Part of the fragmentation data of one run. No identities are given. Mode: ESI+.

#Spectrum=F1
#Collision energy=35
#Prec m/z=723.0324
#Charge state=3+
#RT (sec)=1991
623.230 : 82
637.355 : 44
665.760 : 378
679.117 : 221
684.790 : 999
686.026 : 61
690.206 : 47
704.466 : 46
711.904 : 60
768.890 : 49
797.869 : 44
821.466 : 575
919.461 : 51
933.553 : 55
934.180 : 470
989.225 : 74
996.749 : 79
998.239 : 568
1017.948 : 96
1026.574 : 269
1826.810 : 60
1891.367 : 42
1921.573 : 43
1945.865 : 242
1994.862 : 52
1997.655 : 166
1999.416 : 219
$$$$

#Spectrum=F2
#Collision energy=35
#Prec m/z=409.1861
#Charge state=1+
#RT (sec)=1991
188.057 : 278
205.104 : 999
391.258 : 69
$$$$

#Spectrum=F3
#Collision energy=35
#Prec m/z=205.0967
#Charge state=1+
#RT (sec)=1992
188.960 : 999
$$$$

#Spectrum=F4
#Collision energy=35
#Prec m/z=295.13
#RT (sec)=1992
277.111 : 999
$$$$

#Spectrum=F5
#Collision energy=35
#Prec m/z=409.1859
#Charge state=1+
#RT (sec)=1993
188.115 : 190
204.980 : 999
400.102 : 67
$$$$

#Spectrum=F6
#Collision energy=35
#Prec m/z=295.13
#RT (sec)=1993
277.113 : 999
$$$$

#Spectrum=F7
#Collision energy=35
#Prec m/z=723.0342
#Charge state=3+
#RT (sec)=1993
623.279 : 83
659.775 : 74
665.928 : 324
679.161 : 66
685.043 : 999
686.553 : 45
711.301 : 57
821.668 : 502
837.848 : 42
852.857 : 47
934.282 : 695
998.311 : 926
1018.111 : 44
1026.828 : 302
1933.741 : 100
1953.199 : 81
1981.782 : 73
1992.885 : 113
$$$$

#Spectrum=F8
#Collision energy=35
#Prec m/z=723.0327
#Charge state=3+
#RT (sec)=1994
518.474 : 41
623.184 : 159
636.991 : 98
665.841 : 223
678.951 : 112
684.773 : 999
685.744 : 50
697.011 : 63
705.479 : 49
709.424 : 91
746.684 : 52
757.494 : 64
785.256 : 42
821.534 : 480
870.683 : 40
934.036 : 417
934.660 : 135
935.329 : 56
942.600 : 44
991.543 : 47
998.181 : 702
1026.595 : 203
1027.214 : 44
1177.557 : 41
1887.829 : 70
1925.693 : 81
1930.688 : 88
1940.737 : 65
1949.439 : 193
1951.651 : 255
1956.391 : 120
1966.109 : 50
1985.523 : 210
1992.950 : 54
$$$$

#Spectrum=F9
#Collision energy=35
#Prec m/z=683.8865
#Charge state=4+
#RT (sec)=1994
479.629 : 89
495.051 : 84
511.975 : 152
544.149 : 297
544.824 : 65
568.155 : 110
576.681 : 373
592.926 : 107
608.980 : 420
616.862 : 97
641.229 : 269
655.364 : 286
656.290 : 67
667.483 : 59
673.381 : 77
674.232 : 85
725.025 : 378
725.695 : 114
757.470 : 243
758.284 : 66
773.792 : 57
789.861 : 252
797.960 : 92
815.836 : 148
822.086 : 145
864.191 : 207
873.588 : 999
891.641 : 77
909.624 : 65
912.940 : 128
951.575 : 119
952.247 : 97
1009.670 : 67
1920.358 : 116
1936.648 : 265
1954.106 : 327
$$$$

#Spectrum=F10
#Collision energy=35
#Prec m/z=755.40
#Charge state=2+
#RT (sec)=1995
310.301 : 125
349.267 : 92
367.240 : 42
407.346 : 556
446.236 : 111
464.378 : 107
543.347 : 58
561.320 : 499
621.551 : 72
640.512 : 40
658.465 : 999
698.508 : 164
737.600 : 152
950.634 : 154
1047.866 : 88
1257.674 : 89
$$$$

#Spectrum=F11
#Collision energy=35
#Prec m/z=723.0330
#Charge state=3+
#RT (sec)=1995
526.310 : 41
616.964 : 84
623.169 : 99
659.987 : 60
665.892 : 425
678.722 : 62
679.440 : 106
684.905 : 999
685.834 : 87
700.498 : 59
705.705 : 47
821.645 : 349
850.220 : 55
925.226 : 76
934.299 : 478
935.275 : 75
998.171 : 657
998.823 : 205
1026.849 : 278
1882.421 : 45
1958.542 : 72
1967.899 : 198
1975.758 : 193
1989.275 : 62
1992.369 : 55
$$$$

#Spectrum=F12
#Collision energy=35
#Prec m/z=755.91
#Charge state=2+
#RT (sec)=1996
310.160 : 169
349.186 : 76
367.323 : 58
407.291 : 652
408.267 : 111
446.265 : 133
464.392 : 117
543.254 : 48
544.312 : 45
561.287 : 648
562.456 : 117
573.019 : 80
621.627 : 193
658.391 : 999
659.453 : 433
670.092 : 42
698.604 : 400
737.406 : 118
747.011 : 48
950.683 : 174
951.630 : 77
1006.942 : 47
1047.607 : 174
1048.695 : 43
1144.703 : 85
1145.619 : 61
1257.673 : 55
1258.714 : 53
$$$$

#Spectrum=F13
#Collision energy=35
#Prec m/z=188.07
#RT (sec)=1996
143.987 : 113
145.985 : 999
$$$$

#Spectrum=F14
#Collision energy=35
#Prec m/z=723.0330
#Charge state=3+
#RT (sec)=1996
616.838 : 83
623.223 : 120
628.634 : 100
665.840 : 387
673.933 : 90
678.742 : 110
680.212 : 78
684.740 : 999
692.827 : 64
700.148 : 79
701.202 : 88
711.619 : 60
713.540 : 59
714.657 : 60
740.838 : 96
756.936 : 64
761.410 : 53
769.703 : 81
821.456 : 478
888.447 : 85
925.181 : 54
932.366 : 56
933.492 : 77
934.227 : 489
998.226 : 851
1018.215 : 82
1026.480 : 155
1027.233 : 57
1808.351 : 236
1856.925 : 57
1928.517 : 300
1961.278 : 141
1973.208 : 784
1975.526 : 263
1982.781 : 90
1997.885 : 318
$$$$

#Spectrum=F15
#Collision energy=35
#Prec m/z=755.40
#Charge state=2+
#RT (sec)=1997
213.176 : 44
310.269 : 167
349.358 : 92
407.340 : 558
446.354 : 79
464.322 : 94
543.501 : 78
561.399 : 488
621.486 : 50
640.388 : 43
658.400 : 999
669.926 : 55
698.585 : 260
950.600 : 202
1047.604 : 91
1257.771 : 128
$$$$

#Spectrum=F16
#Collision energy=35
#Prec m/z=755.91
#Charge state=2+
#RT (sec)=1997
310.240 : 176
349.287 : 95
367.380 : 78
407.262 : 835
408.411 : 169
446.337 : 150
464.351 : 173
543.420 : 56
561.384 : 786
562.381 : 135
573.045 : 78
621.569 : 160
658.456 : 999
659.513 : 362
670.181 : 130
698.758 : 355
737.438 : 142
950.605 : 276
951.593 : 92
1047.627 : 165
1048.631 : 92
1144.686 : 97
1257.680 : 146
1258.825 : 71
$$$$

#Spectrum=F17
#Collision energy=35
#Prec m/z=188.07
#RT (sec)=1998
144.091 : 104
145.938 : 999
$$$$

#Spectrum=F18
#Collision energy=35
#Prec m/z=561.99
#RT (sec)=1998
301.330 : 84
313.142 : 58
356.081 : 94
370.912 : 52
388.252 : 49
420.753 : 109
442.147 : 57
453.060 : 79
464.306 : 50
468.380 : 65
483.089 : 120
487.112 : 53
494.483 : 80
497.231 : 78
501.407 : 216
502.485 : 68
505.298 : 118
506.057 : 999
512.206 : 232
513.130 : 99
518.228 : 138
518.861 : 120
520.798 : 208
524.507 : 586
525.795 : 203
530.619 : 162
533.813 : 64
537.880 : 96
539.983 : 87
543.207 : 52
544.326 : 49
546.735 : 134
549.797 : 362
550.720 : 493
552.620 : 121
553.884 : 52
$$$$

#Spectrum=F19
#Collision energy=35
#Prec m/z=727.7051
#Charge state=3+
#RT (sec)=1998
523.293 : 101
526.520 : 56
664.801 : 97
670.688 : 337
683.943 : 70
689.650 : 999
690.662 : 59
712.971 : 67
719.591 : 57
764.027 : 58
783.254 : 107
794.700 : 139
828.458 : 209
829.077 : 249
831.096 : 49
864.713 : 50
865.390 : 98
867.901 : 50
896.174 : 49
920.570 : 54
929.047 : 53
931.939 : 70
932.618 : 61
941.341 : 450
949.885 : 68
996.253 : 125
1005.365 : 697
1024.858 : 50
1033.685 : 339
1921.357 : 117
1932.544 : 94
1957.819 : 153
1964.341 : 52
1980.683 : 93
1987.946 : 522
1999.984 : 619
$$$$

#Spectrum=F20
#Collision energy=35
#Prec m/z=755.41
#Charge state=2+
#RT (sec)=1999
310.256 : 163
349.316 : 86
367.389 : 54
407.298 : 655
446.342 : 71
464.381 : 132
543.303 : 63
561.381 : 733
621.480 : 88
640.288 : 44
658.385 : 999
670.066 : 89
698.482 : 328
737.345 : 88
950.717 : 186
1047.679 : 181
1144.647 : 81
1257.769 : 169
$$$$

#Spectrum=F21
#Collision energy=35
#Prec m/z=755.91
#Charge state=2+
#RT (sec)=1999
254.181 : 59
310.272 : 188
349.248 : 141
367.266 : 63
407.298 : 919
408.374 : 213
446.282 : 173
447.203 : 72
464.390 : 208
543.363 : 68
561.391 : 854
562.457 : 138
573.125 : 97
601.538 : 62
621.710 : 188
640.422 : 46
658.441 : 999
659.545 : 424
670.008 : 40
670.692 : 60
689.937 : 64
698.416 : 377
699.030 : 170
737.441 : 160
738.194 : 51
746.785 : 46
950.601 : 330
951.760 : 95
1047.625 : 225
1048.725 : 143
1144.670 : 136
1257.697 : 128
1258.698 : 122
$$$$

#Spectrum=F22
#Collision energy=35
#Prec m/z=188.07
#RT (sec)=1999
144.040 : 99
145.950 : 999
169.954 : 41
$$$$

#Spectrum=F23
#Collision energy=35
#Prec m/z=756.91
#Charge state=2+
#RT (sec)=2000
254.149 : 119
310.342 : 120
367.235 : 168
368.239 : 136
407.251 : 505
408.331 : 514
447.341 : 101
464.348 : 268
465.387 : 176
524.765 : 99
561.418 : 479
562.461 : 618
563.428 : 102
573.340 : 242
601.888 : 83
622.099 : 441
658.524 : 175
659.478 : 999
660.500 : 248
670.805 : 168
690.607 : 113
698.915 : 831
699.583 : 384
738.573 : 205
740.839 : 159
747.408 : 97
950.627 : 329
951.694 : 403
952.756 : 93
1047.684 : 321
1048.669 : 441
1049.679 : 86
1144.673 : 103
1145.718 : 205
1258.764 : 289
1259.632 : 140
$$$$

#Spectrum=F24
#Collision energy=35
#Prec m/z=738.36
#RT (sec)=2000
310.246 : 52
381.236 : 50
423.398 : 66
466.360 : 152
476.260 : 54
494.289 : 999
528.241 : 98
613.004 : 63
618.927 : 245
625.498 : 281
646.470 : 72
657.036 : 78
695.602 : 53
702.845 : 57
705.638 : 51
709.141 : 53
713.750 : 73
715.741 : 68
717.165 : 60
720.450 : 112
726.309 : 70
729.179 : 108
$$$$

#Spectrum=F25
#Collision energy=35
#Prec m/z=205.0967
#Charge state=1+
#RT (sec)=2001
187.978 : 999
$$$$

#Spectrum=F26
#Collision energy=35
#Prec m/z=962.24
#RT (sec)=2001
430.147 : 237
488.681 : 253
544.707 : 359
549.232 : 212
572.170 : 75
609.515 : 207
638.092 : 75
671.712 : 111
682.312 : 147
699.361 : 258
710.728 : 349
724.730 : 180
731.521 : 155
757.369 : 162
761.622 : 575
790.487 : 266
805.352 : 92
821.341 : 430
822.585 : 45
837.327 : 207
844.735 : 578
847.578 : 55
850.053 : 67
853.736 : 242
875.391 : 141
892.796 : 97
909.742 : 507
912.149 : 136
914.785 : 105
919.642 : 342
926.561 : 232
940.529 : 671
943.268 : 702
944.596 : 796
949.959 : 999
953.455 : 293
$$$$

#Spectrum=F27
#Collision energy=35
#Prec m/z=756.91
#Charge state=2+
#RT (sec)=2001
254.251 : 137
367.340 : 209
407.298 : 460
408.370 : 336
446.385 : 160
447.337 : 84
464.343 : 294
465.327 : 101
561.491 : 410
562.317 : 632
573.509 : 241
621.734 : 576
622.810 : 101
658.559 : 223
659.478 : 869
660.535 : 229
670.198 : 113
671.072 : 104
690.283 : 82
698.835 : 999
699.763 : 258
738.520 : 126
746.833 : 161
747.759 : 134
950.552 : 441
951.593 : 357
952.787 : 132
1047.668 : 277
1048.603 : 435
1049.625 : 129
1064.416 : 127
1144.712 : 182
1145.718 : 290
1146.876 : 115
1257.743 : 163
1258.749 : 281
$$$$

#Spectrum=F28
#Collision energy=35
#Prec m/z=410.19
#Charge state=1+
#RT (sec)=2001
163.950 : 88
166.209 : 47
182.054 : 52
188.021 : 479
189.063 : 389
205.050 : 999
206.129 : 683
245.224 : 72
255.117 : 45
262.193 : 102
281.136 : 54
299.969 : 206
304.031 : 61
313.021 : 63
347.960 : 70
369.141 : 67
375.852 : 82
392.066 : 403
393.262 : 149
399.292 : 43
400.997 : 72
402.469 : 78
404.377 : 122
$$$$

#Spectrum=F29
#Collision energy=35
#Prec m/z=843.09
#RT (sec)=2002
395.241 : 112
423.359 : 139
493.287 : 120
621.073 : 165
631.529 : 180
637.168 : 494
638.432 : 526
643.002 : 118
645.512 : 113
679.466 : 235
688.286 : 176
689.100 : 218
701.050 : 230
717.414 : 314
727.312 : 153
733.176 : 133
738.396 : 203
755.953 : 159
774.306 : 139
776.670 : 370
777.564 : 140
782.925 : 215
794.461 : 143
796.446 : 123
805.218 : 158
814.888 : 363
818.484 : 441
820.789 : 106
822.072 : 207
822.731 : 275
823.359 : 272
824.152 : 357
825.170 : 999
826.411 : 455
827.269 : 613
832.360 : 297
$$$$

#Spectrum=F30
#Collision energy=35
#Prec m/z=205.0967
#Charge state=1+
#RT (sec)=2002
188.000 : 999
$$$$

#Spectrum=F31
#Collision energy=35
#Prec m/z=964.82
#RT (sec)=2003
300.950 : 124
457.868 : 49
562.675 : 226
599.435 : 121
667.520 : 66
669.736 : 159
685.243 : 84
699.594 : 84
703.562 : 122
724.653 : 139
759.984 : 198
765.722 : 252
810.746 : 49
817.326 : 174
823.290 : 274
837.745 : 124
857.019 : 47
862.160 : 270
869.360 : 47
870.619 : 44
901.568 : 141
914.045 : 999
915.607 : 94
941.681 : 378
954.208 : 392
$$$$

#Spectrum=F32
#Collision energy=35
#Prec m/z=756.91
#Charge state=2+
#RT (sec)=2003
349.306 : 108
367.190 : 80
407.305 : 286
408.348 : 513
409.260 : 76
446.115 : 79
464.321 : 231
465.329 : 176
524.812 : 87
561.314 : 469
562.389 : 579
563.534 : 74
573.288 : 221
621.815 : 385
622.522 : 153
658.439 : 138
659.414 : 727
660.457 : 127
670.486 : 160
698.786 : 999
699.508 : 301
738.495 : 185
747.839 : 94
809.661 : 80
950.579 : 403
951.634 : 372
952.714 : 122
953.722 : 75
1047.684 : 322
1048.804 : 284
1049.837 : 94
1144.691 : 87
1145.789 : 93
1257.655 : 128
1258.626 : 301
1259.768 : 80
$$$$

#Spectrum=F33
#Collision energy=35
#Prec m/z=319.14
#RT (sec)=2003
163.943 : 51
231.177 : 357
259.173 : 617
273.183 : 362
277.144 : 517
291.240 : 64
301.100 : 999
$$$$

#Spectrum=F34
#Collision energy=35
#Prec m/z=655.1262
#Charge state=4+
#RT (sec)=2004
506.934 : 144
515.424 : 75
550.185 : 235
582.979 : 999
587.925 : 58
590.420 : 60
611.526 : 116
620.777 : 868
636.838 : 89
638.729 : 87
640.226 : 129
644.536 : 65
645.458 : 68
646.902 : 335
687.887 : 68
701.880 : 148
739.801 : 88
758.473 : 129
759.466 : 63
768.529 : 54
777.493 : 209
778.485 : 54
809.785 : 58
815.029 : 110
854.593 : 62
871.707 : 115
872.745 : 53
873.969 : 125
884.069 : 55
1875.365 : 98
1946.915 : 325
1956.650 : 69
1967.297 : 134
1985.557 : 96
1992.601 : 126
1993.399 : 105
$$$$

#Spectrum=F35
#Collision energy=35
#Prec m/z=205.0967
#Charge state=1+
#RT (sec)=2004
188.007 : 999
$$$$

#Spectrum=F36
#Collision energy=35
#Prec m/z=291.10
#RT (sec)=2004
144.912 : 238
161.978 : 999
170.041 : 483
245.201 : 42
273.056 : 107
274.061 : 86
$$$$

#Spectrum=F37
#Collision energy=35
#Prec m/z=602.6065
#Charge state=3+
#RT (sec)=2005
481.043 : 49
513.237 : 49
543.249 : 58
547.902 : 54
548.798 : 41
557.852 : 64
559.703 : 72
577.740 : 145
578.628 : 87
580.673 : 73
585.830 : 116
590.083 : 68
591.163 : 968
591.793 : 145
593.277 : 110
619.302 : 46
664.736 : 40
672.539 : 116
681.089 : 49
708.488 : 79
717.502 : 60
720.943 : 42
729.038 : 61
733.485 : 45
734.407 : 46
765.142 : 411
781.554 : 96
782.485 : 57
812.615 : 102
813.595 : 47
821.436 : 959
822.039 : 999
830.293 : 85
831.232 : 106
892.682 : 45
1791.752 : 145
$$$$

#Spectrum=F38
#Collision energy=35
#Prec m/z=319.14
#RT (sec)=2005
109.959 : 49
163.969 : 44
192.070 : 43
215.106 : 56
231.076 : 409
259.062 : 629
273.161 : 626
277.153 : 626
283.132 : 50
291.291 : 72
301.061 : 999
$$$$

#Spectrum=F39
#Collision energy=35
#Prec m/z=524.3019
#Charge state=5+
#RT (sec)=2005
405.915 : 83
412.788 : 149
426.136 : 148
430.597 : 119
431.859 : 79
433.017 : 151
436.487 : 58
437.377 : 330
465.768 : 187
494.391 : 108
506.647 : 88
514.191 : 55
515.453 : 87
550.016 : 849
551.170 : 66
555.049 : 96
574.742 : 75
577.063 : 95
583.005 : 999
583.679 : 445
620.436 : 84
621.036 : 204
644.356 : 48
646.927 : 57
647.964 : 45
652.782 : 60
658.616 : 46
702.167 : 49
741.581 : 57
758.551 : 198
759.570 : 57
854.474 : 122
871.676 : 73
872.538 : 74
1894.499 : 52
1958.158 : 50
$$$$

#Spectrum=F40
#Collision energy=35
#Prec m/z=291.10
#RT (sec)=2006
144.934 : 245
162.050 : 999
169.954 : 670
234.106 : 45
245.101 : 52
273.038 : 181
274.030 : 64
$$$$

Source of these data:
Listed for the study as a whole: food metagenome, blank sample
Instrument: LTQ-FT (Thermo Fisher Scientific)
Sample: food: Pork sausage Vienna; organism: food metagenome
Dataset: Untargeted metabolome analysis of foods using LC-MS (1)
